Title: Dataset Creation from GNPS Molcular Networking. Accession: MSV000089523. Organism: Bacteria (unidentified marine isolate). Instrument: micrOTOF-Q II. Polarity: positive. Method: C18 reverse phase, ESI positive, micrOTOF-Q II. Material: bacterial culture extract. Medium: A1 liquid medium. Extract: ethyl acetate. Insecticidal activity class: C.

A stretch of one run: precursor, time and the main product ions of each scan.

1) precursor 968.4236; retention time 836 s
tall (above 33% of base peak)	104.0456 / 110.0946 / 156.0082 / 302.1486 / 319.1520 / 324.1084 / 327.1615 / 335.1282 / 352.1633 / 359.2671 / 415.3373 / 429.8264 / 430.2107 / 435.1891 / 474.1698 / 493.2268 / 552.2959 / 968.4302

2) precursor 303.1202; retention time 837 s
medium (8-33%)	97.0829 / 123.1213 / 130.0613 / 138.0529 / 151.0583 / 159.0881 / 269.1672 / 274.1820 / 286.1026
tall (above 33% of base peak)	92.0233 / 105.0631 / 107.0385 / 108.0300 / 109.0668 / 122.0291 / 135.0852 / 137.0551 / 301.1519

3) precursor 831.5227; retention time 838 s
short (below 8%)	277.0050 / 315.1340
medium (8-33%)	400.3516
tall (above 33% of base peak)	398.3416 / 399.3439

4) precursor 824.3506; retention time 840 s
medium (8-33%)	110.0905 / 125.1004 / 240.0934 / 294.1016 / 305.0961 / 328.1719 / 457.2352 / 553.3107 / 597.2761 / 614.2941 / 615.2808
tall (above 33% of base peak)	301.1515 / 327.1609 / 398.3465 / 760.3419 / 761.3385 / 762.3478 / 824.3460

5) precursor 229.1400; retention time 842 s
medium (8-33%)	91.0477 / 104.0455 / 108.0728 / 109.0743 / 115.0543 / 117.0664 / 121.0742 / 122.0760 / 123.0747 / 127.0433 / 130.0646 / 131.0472 / 136.0927 / 155.0624
tall (above 33% of base peak)	103.0511 / 105.0660 / 107.0484 / 135.0924

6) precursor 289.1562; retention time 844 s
tall (above 33% of base peak)	93.0854 / 103.0511 / 107.0643 / 116.0583 / 134.0658 / 135.0948 / 143.0629 / 147.0571 / 156.0504 / 173.1435 / 183.0910 / 242.1430 / 243.0981 / 257.0540 / 272.0847 / 274.1372 / 275.1340 / 287.1263

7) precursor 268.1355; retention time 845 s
medium (8-33%)	91.0518 / 104.0590 / 121.0631 / 131.0458 / 132.0539
tall (above 33% of base peak)	103.0514

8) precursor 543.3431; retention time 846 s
short (below 8%)	95.0817 / 109.0914 / 288.1066 / 413.2992 / 415.2847 / 541.2023
medium (8-33%)	147.0918 / 412.3016
tall (above 33% of base peak)	411.3010 / 543.3414

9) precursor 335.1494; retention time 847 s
short (below 8%)	94.0627 / 98.0182 / 105.9988 / 131.0706 / 159.0719 / 243.0910 / 274.1253 / 320.0975
medium (8-33%)	101.0542 / 108.0358 / 128.0557 / 130.0644 / 158.0736 / 244.0946 / 317.0570 / 317.1474 / 333.1878
tall (above 33% of base peak)	335.1486

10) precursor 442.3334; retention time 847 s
medium (8-33%)	94.0333 / 103.0498 / 105.0639 / 281.1124 / 309.2188 / 323.1463 / 337.1903 / 369.2242 / 398.3355 / 412.2266 / 423.0442 / 423.2505 / 426.3298 / 440.1930 / 440.2895
tall (above 33% of base peak)	117.0865 / 425.2975 / 442.3340

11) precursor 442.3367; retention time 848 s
medium (8-33%)	223.2220 / 271.1453 / 282.1694 / 285.1381 / 288.1463 / 293.1147 / 308.0890 / 309.2088 / 316.0867 / 371.2524 / 380.3020 / 394.2422 / 412.1524 / 427.2274
tall (above 33% of base peak)	91.0508 / 117.0867 / 425.3149 / 440.3105

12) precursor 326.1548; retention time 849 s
short (below 8%)	129.0618 / 263.1564 / 264.1512 / 309.1614
medium (8-33%)	105.0626 / 107.0887 / 153.0515 / 154.0595 / 155.0583 / 181.0814 / 265.1610 / 281.1493 / 307.1603 / 308.1425 / 310.1876 / 314.1019 / 324.0978
tall (above 33% of base peak)	280.1445

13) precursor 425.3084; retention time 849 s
tall (above 33% of base peak)	98.0468 / 100.0699 / 107.0506 / 111.0712 / 115.0515 / 126.1162 / 256.9532 / 275.2245 / 277.0632 / 294.1273 / 355.2487 / 367.1577 / 381.1755 / 382.0516 / 406.2013 / 408.1417 / 409.1278 / 423.1927

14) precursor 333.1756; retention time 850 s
short (below 8%)	274.1404 / 318.0526
medium (8-33%)	316.0628 / 317.0663
tall (above 33% of base peak)	315.0561 / 331.0867 / 333.1758

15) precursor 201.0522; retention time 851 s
short (below 8%)	91.0527 / 104.0537 / 113.0406 / 129.0496 / 155.0583
medium (8-33%)	89.0333 / 102.0436 / 114.0472 / 116.0534 / 117.0576 / 128.0492 / 131.0675 / 140.0483 / 141.0547 / 174.0309
tall (above 33% of base peak)	103.0503 / 115.0535 / 130.0627

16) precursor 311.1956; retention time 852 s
short (below 8%)	106.0615 / 152.0978 / 270.1830 / 293.1885
medium (8-33%)	93.0516 / 94.0603 / 105.0688 / 107.0717 / 123.0944 / 151.0952 / 252.1599 / 311.1926
tall (above 33% of base peak)	96.0402 / 108.0471 / 122.0944 / 150.0915 / 269.1848

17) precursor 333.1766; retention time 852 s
short (below 8%)	115.0493 / 147.0898 / 274.1381 / 314.0563 / 314.2379 / 317.0579
medium (8-33%)	316.0639
tall (above 33% of base peak)	315.0597 / 331.0889 / 333.1740

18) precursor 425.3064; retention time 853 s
tall (above 33% of base peak)	98.0958 / 99.0373 / 108.0539 / 109.0432 / 117.0598 / 129.0630 / 265.1455 / 266.1069 / 271.2298 / 277.1285 / 282.1626 / 294.1628 / 298.1257 / 324.1360 / 351.1398 / 381.2598 / 409.2526 / 423.1962

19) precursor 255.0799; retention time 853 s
short (below 8%)	126.0413 / 130.0637 / 141.0635 / 145.0614 / 156.0644 / 209.0646
medium (8-33%)	117.0581 / 129.0472 / 140.0462 / 146.0565 / 153.0508 / 181.0750 / 227.0838
tall (above 33% of base peak)	127.0524 / 128.0544 / 154.0650 / 155.0622 / 255.0784

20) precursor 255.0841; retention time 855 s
short (below 8%)	103.0506 / 115.0491 / 129.0525 / 130.0653 / 142.0515 / 182.0648 / 209.0742
medium (8-33%)	117.0556 / 127.0513 / 140.0482 / 145.0609 / 146.0597 / 153.0597 / 181.0743 / 227.0807
tall (above 33% of base peak)	128.0493 / 154.0655 / 155.0601

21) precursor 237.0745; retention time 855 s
medium (8-33%)	101.0293 / 105.0545
tall (above 33% of base peak)	96.0753 / 99.0026 / 104.0397 / 110.9938 / 112.0904 / 118.0605 / 119.0981 / 122.0770 / 126.0377 / 127.0444 / 129.0461 / 146.0609 / 150.0623 / 154.0789 / 164.0206 / 182.0730

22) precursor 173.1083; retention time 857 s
short (below 8%)	104.8790
medium (8-33%)	91.0547 / 93.0581 / 102.0334 / 104.9980 / 115.0541 / 116.0623 / 118.0589 / 120.0743 / 130.0590 / 133.0814 / 143.0737 / 147.0511 / 157.0727
tall (above 33% of base peak)	103.0553 / 104.0505 / 105.0662 / 131.0588

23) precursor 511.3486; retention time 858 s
short (below 8%)	109.0653 / 119.0803 / 121.0646 / 128.1004 / 147.0786 / 321.2287 / 322.2208 / 331.2086 / 435.0820 / 452.3112 / 474.2135 / 483.3550 / 491.2994 / 494.3340 / 509.2899
medium (8-33%)	367.2209 / 493.3399
tall (above 33% of base peak)	511.3477

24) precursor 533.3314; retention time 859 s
short (below 8%)	95.0109 / 97.0670 / 106.0650 / 113.0540 / 132.0795 / 283.0947 / 322.1496 / 340.1542 / 401.2776 / 410.1731 / 418.1683 / 441.2283 / 466.1510 / 514.2650 / 518.1981 / 531.0707
medium (8-33%)	531.2939
tall (above 33% of base peak)	533.3320

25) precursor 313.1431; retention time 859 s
tall (above 33% of base peak)	91.0521 / 94.0621 / 96.0486 / 97.0461 / 98.0042 / 99.0716 / 111.0260 / 122.0996 / 124.0229 / 126.0401 / 130.0684 / 150.0867 / 180.1083 / 265.0700 / 268.1532 / 294.1489 / 294.2410 / 311.1600

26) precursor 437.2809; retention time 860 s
short (below 8%)	95.0023 / 105.0731 / 120.0773 / 121.0703 / 130.0610 / 151.1273 / 264.1108 / 277.1126 / 290.1072 / 291.1326 / 292.1089 / 302.1571 / 316.0971 / 383.2774 / 417.2061 / 420.1406 / 435.2624
tall (above 33% of base peak)	437.2776

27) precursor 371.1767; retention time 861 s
short (below 8%)	113.0811 / 115.0486 / 117.0639 / 147.1024 / 259.1165 / 261.0992 / 281.1153 / 285.1475 / 291.0964 / 313.1436 / 316.2027 / 324.1094 / 325.1509 / 353.1130 / 353.1911 / 354.1874
medium (8-33%)	369.1916
tall (above 33% of base peak)	371.1810

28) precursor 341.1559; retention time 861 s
short (below 8%)	99.0394 / 99.0861 / 103.0526 / 105.0298 / 115.0469 / 251.1166 / 264.0735 / 282.1095 / 289.2206 / 297.1870 / 313.1018
medium (8-33%)	117.0569 / 121.0678 / 283.1238 / 322.1407 / 324.1489
tall (above 33% of base peak)	339.2054 / 341.1567

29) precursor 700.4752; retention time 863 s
short (below 8%)	95.0792 / 98.0898 / 276.1011 / 286.0753 / 297.0860 / 313.1554 / 314.2361 / 367.2119 / 371.1837 / 373.1495 / 379.1862 / 387.1026 / 403.2946 / 436.7435 / 451.1989 / 454.2100 / 698.3958
tall (above 33% of base peak)	700.4749

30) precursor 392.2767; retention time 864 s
short (below 8%)	101.0613 / 105.0742 / 128.0896 / 148.0780 / 283.1583 / 329.1173 / 344.1458 / 346.1319 / 346.2296 / 375.2245 / 376.1580 / 377.3142 / 390.2624
medium (8-33%)	96.0401 / 98.0900 / 378.2784
tall (above 33% of base peak)	379.2890 / 392.2797

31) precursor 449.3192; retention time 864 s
medium (8-33%)	395.2882
tall (above 33% of base peak)	447.2902

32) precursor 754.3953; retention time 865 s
short (below 8%)	280.0989 / 296.0977 / 301.1188 / 332.2473 / 355.0518 / 366.2630 / 384.1456 / 412.2960 / 449.2260
medium (8-33%)	314.1359 / 352.1384 / 413.2948 / 416.1535 / 427.2391 / 512.2659 / 735.2917 / 752.3416
tall (above 33% of base peak)	754.3853

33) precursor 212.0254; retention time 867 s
short (below 8%)	89.0294 / 107.9969 / 110.0179 / 118.0517 / 132.0540 / 133.9994 / 140.0471 / 141.0542 / 143.0617 / 169.0785
medium (8-33%)	97.0078 / 109.0074 / 116.0481 / 117.0562 / 136.0196 / 153.9796 / 210.1000
tall (above 33% of base peak)	115.0522

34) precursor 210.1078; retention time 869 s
short (below 8%)	114.0453 / 128.0585 / 129.0513 / 143.0632 / 155.0564
medium (8-33%)	116.0525 / 117.0561 / 140.0474 / 141.0549 / 142.0550
tall (above 33% of base peak)	115.0524

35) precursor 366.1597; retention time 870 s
short (below 8%)	95.0446 / 103.0506 / 105.0619 / 107.0299 / 107.0969 / 123.0657 / 131.0799 / 194.0508 / 251.1331 / 252.1192 / 274.0179 / 287.1508 / 350.0424 / 351.2527
medium (8-33%)	182.0523 / 250.1131
tall (above 33% of base peak)	134.0432 / 366.1610

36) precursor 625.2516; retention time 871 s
medium (8-33%)	107.0603 / 147.0799 / 268.0826 / 283.1093 / 316.1285 / 489.1546 / 622.4000 / 623.2518
tall (above 33% of base peak)	121.0651 / 308.0730 / 309.0766 / 325.0972 / 351.0806 / 462.1918 / 463.1891 / 488.1714 / 607.2620 / 623.4002

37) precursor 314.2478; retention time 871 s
medium (8-33%)	104.0448 / 107.0854 / 120.0411 / 150.1982 / 266.0693 / 270.1945
tall (above 33% of base peak)	91.0489 / 97.0534 / 105.0574 / 106.0457 / 123.0335 / 131.0566 / 137.0585 / 277.2151 / 282.1438 / 283.1151 / 312.1667 / 314.2525

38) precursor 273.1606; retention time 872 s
short (below 8%)	89.0327 / 91.0485 / 103.9215 / 113.0615 / 117.0753 / 131.0815 / 137.0513 / 154.0875 / 255.1429 / 257.1169 / 258.1355
medium (8-33%)	107.0541 / 108.0533 / 115.0535 / 121.0737 / 122.0786 / 151.0799
tall (above 33% of base peak)	273.1575

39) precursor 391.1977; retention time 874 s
tall (above 33% of base peak)	96.0349 / 98.0918 / 101.0531 / 106.0593 / 108.0514 / 116.0664 / 127.1482 / 265.1655 / 273.1953 / 300.1345 / 321.1431 / 331.2144 / 346.2035 / 357.2328 / 358.0496 / 379.2753 / 388.2670 / 389.2047

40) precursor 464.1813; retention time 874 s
medium (8-33%)	301.0871 / 357.1929 / 367.1653 / 450.1217
tall (above 33% of base peak)	91.0493 / 131.0685 / 149.1196 / 284.1385 / 296.1304 / 299.1590 / 318.0797 / 329.1453 / 386.2612 / 444.2049 / 445.2850 / 448.1792 / 462.1606 / 462.3065

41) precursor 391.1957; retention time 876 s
medium (8-33%)	95.0819 / 109.1151 / 273.0962 / 318.2220 / 346.2020 / 357.2377 / 360.1361 / 378.2828
tall (above 33% of base peak)	98.0952 / 99.0258 / 259.0978 / 291.1764 / 339.2479 / 353.2149 / 355.2065 / 363.2341 / 379.2780 / 389.2601

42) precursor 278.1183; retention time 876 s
short (below 8%)	91.0511 / 102.0388 / 104.0476 / 116.0598 / 117.0559 / 118.0613 / 121.0814 / 122.0811 / 128.0512 / 129.0603 / 130.0658 / 131.0667 / 132.0795 / 142.0607 / 144.0735
medium (8-33%)	115.0508 / 143.0742
tall (above 33% of base peak)	278.1160

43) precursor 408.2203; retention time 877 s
short (below 8%)	98.0902 / 391.1855
medium (8-33%)	169.0851 / 287.1463 / 305.1555 / 406.2855
tall (above 33% of base peak)	101.0564

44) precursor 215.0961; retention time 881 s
short (below 8%)	91.0535 / 117.0408 / 120.0566 / 121.0397 / 134.0521
medium (8-33%)	102.0522 / 104.0524 / 105.0522 / 115.0491 / 116.0540 / 119.0361 / 129.0552 / 131.0693 / 132.0514 / 141.0608
tall (above 33% of base peak)	103.0531 / 118.0419 / 130.0655

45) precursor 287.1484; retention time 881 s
medium (8-33%)	101.0190 / 268.0554 / 268.1999
tall (above 33% of base peak)	91.0504 / 103.0520 / 106.0537 / 115.0612 / 119.0808 / 130.0595 / 131.0841 / 133.0777 / 269.1187 / 270.0919 / 271.1296 / 272.0956 / 274.1020 / 285.0703 / 285.1494

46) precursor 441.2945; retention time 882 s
short (below 8%)	105.0671 / 346.2441 / 363.2520
medium (8-33%)	328.2345
tall (above 33% of base peak)	327.2318 / 345.2402

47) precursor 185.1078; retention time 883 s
medium (8-33%)	92.9909 / 97.9685 / 156.0597 / 156.1412
tall (above 33% of base peak)	91.0523 / 102.0490 / 107.0535 / 115.0529 / 116.0579 / 124.0132

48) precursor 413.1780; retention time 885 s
short (below 8%)	95.0786 / 98.0909 / 105.0713 / 109.0920 / 119.0847 / 129.0607 / 130.0607 / 161.1281 / 271.1336 / 271.1924 / 295.1092 / 296.1296 / 309.1333 / 313.1211 / 396.3268 / 397.3300
medium (8-33%)	327.1373
tall (above 33% of base peak)	413.1762

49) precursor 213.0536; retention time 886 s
short (below 8%)	90.0447 / 107.0635
medium (8-33%)	110.0024 / 116.0518 / 117.0578 / 120.0470 / 128.0592 / 141.0636 / 142.0782 / 153.0638 / 155.0565 / 168.0642 / 172.0772
tall (above 33% of base peak)	102.0344 / 103.0494 / 115.0516 / 129.0488 / 130.0433

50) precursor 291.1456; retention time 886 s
tall (above 33% of base peak)	98.0528 / 98.9948 / 103.0493 / 106.0537 / 109.0735 / 111.0182 / 119.0794 / 131.0616 / 132.0772 / 139.0879 / 148.0801 / 160.0807 / 272.2383 / 277.0410 / 279.0960 / 281.0990 / 284.1243 / 289.1100

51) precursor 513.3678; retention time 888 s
short (below 8%)	128.1052 / 335.2677 / 349.2749 / 351.2356 / 477.3476
medium (8-33%)	513.3616
tall (above 33% of base peak)	495.3553 / 496.3521

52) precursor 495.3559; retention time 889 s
medium (8-33%)	80.9028 / 107.0522 / 267.0535 / 305.1512
tall (above 33% of base peak)	130.0393 / 279.1114 / 281.1379 / 283.0448 / 330.1620 / 340.1122 / 345.2036 / 364.1631 / 371.6660 / 452.1706 / 475.3173 / 476.3033 / 493.1946 / 493.3377

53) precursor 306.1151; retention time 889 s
medium (8-33%)	93.0570 / 102.0313 / 107.0813 / 110.0566 / 122.0817 / 136.0913 / 167.0608 / 259.1258 / 286.1359 / 288.2033 / 290.1691 / 291.2331 / 304.2052
tall (above 33% of base peak)	97.0093 / 99.0226 / 100.0219 / 152.0574 / 304.0781

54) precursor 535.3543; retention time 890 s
short (below 8%)	146.1343 / 238.0787 / 262.1005 / 311.1869 / 370.1752 / 386.1877 / 396.2199 / 406.1389 / 418.1679 / 450.0229 / 469.2186 / 500.4012 / 519.2239 / 532.3868
medium (8-33%)	481.3747 / 499.3963 / 533.3149
tall (above 33% of base peak)	535.3489

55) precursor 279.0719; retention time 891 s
short (below 8%)	91.0422 / 115.0472 / 143.0682 / 143.8457 / 146.0643 / 150.0540 / 155.0624 / 205.0773 / 206.0793 / 252.0764 / 262.0584 / 277.1077
medium (8-33%)	105.0655 / 121.0737 / 128.0490 / 251.0771 / 261.0677
tall (above 33% of base peak)	279.0754

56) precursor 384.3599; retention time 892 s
short (below 8%)	101.0752 / 110.0493 / 120.0363 / 286.2982 / 289.1456 / 301.1418 / 312.2596 / 326.2822 / 339.2203 / 364.1853 / 366.2081 / 367.3139 / 368.2679 / 382.2087
medium (8-33%)	98.0962 / 100.0731 / 285.2843
tall (above 33% of base peak)	384.3558

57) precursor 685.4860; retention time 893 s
short (below 8%)	385.2502 / 429.2235 / 683.2543 / 683.4000
medium (8-33%)	100.0369 / 102.0907 / 326.2592 / 341.2368 / 362.2392 / 413.1778 / 542.3724
tall (above 33% of base peak)	325.2476 / 347.2274 / 361.2456 / 525.3669 / 526.3648 / 541.3575 / 685.4814

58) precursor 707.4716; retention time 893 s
medium (8-33%)	302.1164 / 327.1649 / 345.1586 / 373.1604 / 379.2293 / 394.2191 / 481.3236
tall (above 33% of base peak)	265.2352 / 336.1849 / 351.2042 / 365.2239 / 393.2083 / 395.2337 / 465.3440 / 551.2064 / 565.3561 / 704.4586 / 705.4112

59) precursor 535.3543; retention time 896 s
short (below 8%)	120.0827 / 121.1016 / 130.0644 / 296.1187 / 299.1523 / 312.1842 / 314.0522 / 338.1430 / 344.1104 / 353.1520 / 400.1022 / 481.3726 / 485.7402 / 489.1850 / 499.3912 / 532.3278 / 533.3557
tall (above 33% of base peak)	535.3478

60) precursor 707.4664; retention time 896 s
short (below 8%)	265.2077 / 279.1520 / 292.1543 / 332.2390 / 335.2400 / 349.2190 / 350.2220 / 351.2108 / 365.2266 / 396.3238 / 405.2382 / 449.2124 / 461.2526 / 492.2567 / 549.3367 / 557.2805 / 705.3898
tall (above 33% of base peak)	707.4662

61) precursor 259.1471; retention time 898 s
short (below 8%)	97.0657 / 103.0521 / 107.0499 / 108.0721 / 111.0523 / 120.0631 / 124.0572 / 135.0791 / 157.0709 / 159.0406 / 244.1139
medium (8-33%)	109.0235 / 122.0820
tall (above 33% of base peak)	121.0748

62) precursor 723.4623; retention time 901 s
short (below 8%)	281.2186 / 323.2045 / 336.1891 / 350.2092 / 351.2040 / 366.2074 / 381.2249 / 382.2283 / 393.2043 / 395.3169 / 396.3215 / 465.2167 / 565.3270 / 581.3459 / 721.4418
medium (8-33%)	365.2178 / 394.3062
tall (above 33% of base peak)	723.4579

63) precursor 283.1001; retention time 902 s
short (below 8%)	107.0787 / 114.0958 / 119.0365
medium (8-33%)	91.0497 / 103.0506 / 105.0755 / 109.0642 / 116.0529 / 120.0663 / 122.0773 / 136.0973 / 140.0503 / 145.0814 / 167.0578 / 267.1249 / 281.1866
tall (above 33% of base peak)	265.0978 / 266.1016

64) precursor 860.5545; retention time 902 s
tall (above 33% of base peak)	275.2222 / 297.1349 / 298.0929 / 358.3528 / 372.1494 / 380.1367 / 394.2865 / 414.1850 / 417.1919 / 449.2415 / 463.2380 / 464.0718 / 472.2043 / 479.1578 / 486.3016 / 509.3353 / 536.3426 / 843.4739

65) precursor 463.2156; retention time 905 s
medium (8-33%)	107.0459 / 120.0895 / 255.0786 / 283.1075 / 287.1190 / 288.1055 / 310.1127 / 311.1487 / 329.3401 / 345.1360 / 371.1606 / 409.2669 / 434.2155
tall (above 33% of base peak)	306.1128 / 317.9943 / 328.1246 / 461.2780 / 463.2130

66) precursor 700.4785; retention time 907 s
short (below 8%)	98.0915 / 102.0892 / 121.0467 / 304.1561 / 337.2492 / 338.2480 / 342.2443 / 347.2298 / 361.2427 / 362.2568 / 394.2996 / 537.3824 / 541.3613 / 542.3654 / 553.3591 / 685.2193 / 698.4636
tall (above 33% of base peak)	700.4742

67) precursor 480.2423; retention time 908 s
medium (8-33%)	155.0798 / 157.0685 / 261.0274 / 277.1206 / 296.0273 / 311.0919 / 320.1747 / 326.9334 / 341.1445 / 355.1726 / 382.2094
tall (above 33% of base peak)	101.0555 / 269.1282 / 273.1232 / 291.1446 / 359.1693 / 377.1807 / 478.2099

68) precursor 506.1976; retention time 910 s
short (below 8%)	105.0675 / 108.0529 / 119.0573 / 121.0672 / 129.0650 / 284.1783 / 285.1393 / 296.1301 / 311.1317 / 372.1556 / 441.2049 / 503.2879 / 504.2217 / 504.3996
medium (8-33%)	306.1429 / 371.1398 / 506.1924
tall (above 33% of base peak)	370.1421

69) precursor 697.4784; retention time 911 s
short (below 8%)	100.0334 / 347.2434 / 401.2321 / 538.3538 / 553.3575 / 695.2712
medium (8-33%)	102.0892 / 337.2396 / 341.2436 / 537.3652
tall (above 33% of base peak)	361.2433 / 541.3576

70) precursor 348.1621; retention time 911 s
short (below 8%)	108.0443 / 116.0528 / 117.0743 / 129.0886 / 142.0731 / 235.1514 / 267.1553 / 278.0782 / 284.2906 / 287.3313 / 293.1700 / 329.2314 / 331.1041 / 333.1031
medium (8-33%)	105.0676 / 266.1555 / 285.1693
tall (above 33% of base peak)	284.1652

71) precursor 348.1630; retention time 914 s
medium (8-33%)	105.0624 / 108.0507 / 115.0527 / 117.0613 / 120.0768 / 126.0647 / 127.0782 / 267.1427 / 282.1737 / 285.1677 / 286.1683 / 289.1273 / 301.1976 / 312.1909 / 316.1316 / 317.1782 / 332.1095
tall (above 33% of base peak)	284.1659

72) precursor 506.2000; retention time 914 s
short (below 8%)	121.0591 / 135.0763 / 141.0683 / 264.0478 / 285.1620 / 286.1547 / 299.0799 / 327.1483 / 381.3248 / 383.0466 / 417.2301 / 435.1819 / 504.3006
medium (8-33%)	371.1445 / 372.1180 / 489.2299
tall (above 33% of base peak)	306.1458 / 370.1421

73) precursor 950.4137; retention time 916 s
medium (8-33%)	111.0902 / 178.0940 / 302.1340 / 305.1033 / 316.1404 / 372.1614 / 424.1558 / 437.1756 / 451.2834 / 501.0841 / 886.4480
tall (above 33% of base peak)	301.1512 / 327.1699 / 328.1703 / 355.1656 / 394.1686 / 887.4094 / 888.4111

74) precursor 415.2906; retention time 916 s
short (below 8%)	103.0486 / 111.0715 / 131.0700 / 145.0754 / 190.1595 / 284.1452 / 296.1212 / 325.1299 / 333.1809 / 359.2369 / 397.2096 / 399.1839 / 412.3017 / 413.1556 / 413.3105
medium (8-33%)	130.0647 / 147.0878
tall (above 33% of base peak)	415.2924
